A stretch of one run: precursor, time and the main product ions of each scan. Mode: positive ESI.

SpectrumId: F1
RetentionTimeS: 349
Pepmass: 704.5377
• 125.0007  8
• 184.0737  100
• 185.0762  47
• 686.5687  20
• 702.3321  9

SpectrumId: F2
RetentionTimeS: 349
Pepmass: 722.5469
• 184.0743  2
• 264.2819  1
• 280.2674  1
• 346.0153  1
• 462.7981  1
• 502.4959  6
• 520.5094  7
• 638.4123  1
• 682.4260  1
• 682.4586  2
• 692.9673  1
• 693.0211  6
• 693.5098  1
• 720.2191  1
• 722.5466  100

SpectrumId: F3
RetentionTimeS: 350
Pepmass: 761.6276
• 184.0742  21
• 703.5740  100
• 761.6223  24

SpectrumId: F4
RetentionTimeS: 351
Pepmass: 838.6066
• 184.0734  10
• 780.5545  100
• 838.6054  25

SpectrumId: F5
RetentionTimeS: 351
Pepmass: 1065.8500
• 184.0747  10
• 666.4752  5
• 666.4949  5
• 703.5745  100
• 704.5759  12
• 725.5552  52
• 1065.8405  36

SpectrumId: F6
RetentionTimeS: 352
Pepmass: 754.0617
• 184.0734  46
• 542.4913  11
• 621.4781  7
• 666.4797  21
• 703.5767  80
• 704.5777  11
• 707.5494  6
• 725.5549  100
• 726.5576  10
• 745.4807  12
• 754.0568  32

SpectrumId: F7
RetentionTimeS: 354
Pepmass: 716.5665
• 184.0731  11
• 264.2688  19
• 355.0730  5
• 518.4965  26
• 536.5054  30
• 698.5507  100
• 716.5603  93

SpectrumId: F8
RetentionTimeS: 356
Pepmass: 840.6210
• 184.0732  11
• 782.5682  100
• 840.6206  23

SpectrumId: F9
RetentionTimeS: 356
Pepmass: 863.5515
• 520.5040  5
• 521.5110  21
• 603.5311  100
• 776.5839  5
• 845.6188  31
• 863.5565  58

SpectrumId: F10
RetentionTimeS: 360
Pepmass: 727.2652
• 544.5062  42
• 586.4897  7
• 668.4941  100

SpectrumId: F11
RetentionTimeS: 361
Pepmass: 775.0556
• 184.0672  4
• 478.3430  2
• 502.3095  2
• 502.3333  2
• 599.4904  3
• 646.9317  3
• 716.4450  1
• 717.5897  3
• 739.5909  1
• 748.5364  4
• 751.5727  2
• 754.5664  5
• 755.5460  4
• 770.5445  2
• 775.0497  100

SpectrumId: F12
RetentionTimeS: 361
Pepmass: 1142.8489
• 184.0704  6
• 478.3616  10
• 568.5081  14
• 692.4847  6
• 725.5370  33
• 726.5674  4
• 727.5551  8
• 727.5912  4
• 728.5886  25
• 751.5569  100
• 751.5888  37
• 752.5519  12
• 752.5810  8
• 754.5376  21
• 828.5354  22
• 828.5588  34
• 829.5432  9
• 829.5900  26

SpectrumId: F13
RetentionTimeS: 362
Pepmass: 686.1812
• 207.0332  4
• 223.0638  12
• 266.9997  9
• 281.0520  28
• 297.0843  12
• 341.0179  5
• 355.0712  78
• 371.1020  56
• 373.0801  6
• 391.2856  4
• 429.0887  15
• 669.1589  4
• 686.1841  100

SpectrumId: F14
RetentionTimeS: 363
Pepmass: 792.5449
• 184.0738  8
• 603.5309  18
• 609.4982  2
• 733.4715  4
• 733.5533  6
• 734.5609  42
• 754.5516  2
• 755.5447  3
• 775.5424  2
• 792.5557  100

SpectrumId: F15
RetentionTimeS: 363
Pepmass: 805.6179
• 184.0733  44
• 622.4901  5
• 746.4792  6
• 782.5735  5
• 803.9931  2
• 805.6147  100

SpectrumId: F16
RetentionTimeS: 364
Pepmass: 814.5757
• 184.0732  14
• 629.5422  6
• 756.5592  8
• 806.5704  100
• 814.5685  74

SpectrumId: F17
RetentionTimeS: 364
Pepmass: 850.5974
• 223.0641  8
• 266.9996  14
• 281.0512  27
• 297.0839  7
• 341.0181  31
• 355.0704  100
• 371.1020  69
• 415.0331  4
• 429.0880  38
• 445.1203  43
• 503.1052  12
• 519.1395  8
• 577.1278  6
• 815.2081  38
• 850.5925  23

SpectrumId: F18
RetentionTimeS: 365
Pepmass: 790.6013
• 184.0729  27
• 649.5144  8
• 732.5518  100

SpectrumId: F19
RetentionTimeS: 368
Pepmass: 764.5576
• 184.0728  18
• 579.5355  1
• 623.4998  11
• 764.5554  100

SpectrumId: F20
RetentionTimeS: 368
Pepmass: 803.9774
• 184.0730  89
• 185.0768  10
• 599.5015  7
• 603.5258  7
• 621.4865  73
• 745.4770  79
• 758.5659  10
• 782.5673  100
• 783.5699  95
• 784.5798  29

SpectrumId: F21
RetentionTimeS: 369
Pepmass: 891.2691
• 59.0616  5
• 184.0755  12
• 630.5468  8
• 631.5529  17
• 808.5618  22
• 832.5700  8
• 833.5924  100
• 891.2822  70

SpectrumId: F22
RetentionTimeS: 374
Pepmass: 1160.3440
• 184.0740  7
• 721.4905  7
• 758.5685  60
• 759.5745  5
• 780.5507  100
• 781.5454  27
• 782.5678  36
• 783.5622  5
• 804.5500  48
• 805.5601  5
• 1160.3389  67

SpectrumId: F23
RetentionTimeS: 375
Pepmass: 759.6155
• 86.0978  5
• 125.0001  11
• 184.0726  100
• 184.8561  4
• 184.9619  7
• 185.0749  40
• 497.3422  5
• 757.1511  21

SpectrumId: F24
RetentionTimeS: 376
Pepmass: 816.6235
• 184.0737  12
• 758.5689  100
• 816.6158  27

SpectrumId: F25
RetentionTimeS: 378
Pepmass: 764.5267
• 579.5344  99
• 623.5024  58
• 764.5360  100

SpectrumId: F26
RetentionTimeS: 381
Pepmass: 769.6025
• 579.5348  12
• 580.5374  100
• 752.5505  9

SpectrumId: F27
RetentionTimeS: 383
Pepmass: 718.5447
• 184.0737  23
• 575.5044  10
• 576.5084  15
• 577.5109  100

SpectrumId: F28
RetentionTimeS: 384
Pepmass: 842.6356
• 184.0732  10
• 784.5833  100
• 842.6337  25

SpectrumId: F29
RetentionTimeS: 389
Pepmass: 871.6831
• 184.0738  10
• 784.5851  100
• 789.5519  8
• 813.6157  9
• 871.6810  24

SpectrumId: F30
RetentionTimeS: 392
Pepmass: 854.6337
• 184.0726  11
• 796.5824  100
• 854.6344  38

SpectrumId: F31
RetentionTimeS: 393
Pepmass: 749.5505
• 364.2619  45
• 365.2647  35
• 385.2752  78
• 386.2790  100
• 508.2836  5
• 509.2860  8
• 608.5118  49
• 731.5233  6

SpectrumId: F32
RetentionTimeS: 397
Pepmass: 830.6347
• 184.0732  34
• 647.4913  8
• 771.5006  9
• 772.5842  100
• 810.6035  5

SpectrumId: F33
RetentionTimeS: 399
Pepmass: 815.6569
• 184.0740  71
• 185.0764  7
• 186.0786  5
• 756.4853  7
• 757.6254  39
• 758.5603  7
• 759.5725  100
• 794.6221  4
• 797.6582  5

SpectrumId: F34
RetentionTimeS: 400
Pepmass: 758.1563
• 184.0736  100
• 185.0766  9

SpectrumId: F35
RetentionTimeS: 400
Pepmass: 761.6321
• 86.0976  4
• 124.9999  10
• 184.0728  100
• 184.8559  4
• 184.9621  7
• 185.0752  39
• 497.3414  5
• 759.1612  21

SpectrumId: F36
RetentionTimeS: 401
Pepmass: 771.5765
• 184.0729  100
• 185.0747  15
• 599.4982  4
• 723.4933  6
• 760.5844  49
• 761.5912  8

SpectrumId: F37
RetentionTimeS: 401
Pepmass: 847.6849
• 184.0735  15
• 760.5825  100

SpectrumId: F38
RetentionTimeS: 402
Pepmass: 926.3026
• 207.0324  5
• 221.0851  5
• 223.0638  10
• 266.9992  12
• 268.9973  6
• 281.0504  23
• 282.0525  10
• 283.0482  9
• 297.0810  9
• 341.0184  28
• 342.0165  15
• 343.0137  17
• 355.0696  87
• 356.0719  43
• 357.0685  53
• 371.1005  82
• 372.1013  44
• 373.0995  51
• 429.0888  56
• 430.0903  35
• 431.0882  54
• 445.1183  45
• 446.1205  25
• 447.1188  38
• 503.1073  9
• 504.1110  6
• 505.1044  10
• 519.1400  7
• 520.1401  4
• 521.1391  9
• 579.1243  4
• 653.1431  6
• 891.2304  100

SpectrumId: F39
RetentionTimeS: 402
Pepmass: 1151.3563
• 184.0710  7
• 760.5844  75
• 761.5900  13
• 782.5682  100
• 783.5638  14
• 1151.3640  44

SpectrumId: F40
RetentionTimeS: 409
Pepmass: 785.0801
• 184.0735  100
• 185.0771  15
• 766.6342  4

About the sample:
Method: reversed-phase LC-MS QTOF positive mode
Run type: pooled QC
Dataset: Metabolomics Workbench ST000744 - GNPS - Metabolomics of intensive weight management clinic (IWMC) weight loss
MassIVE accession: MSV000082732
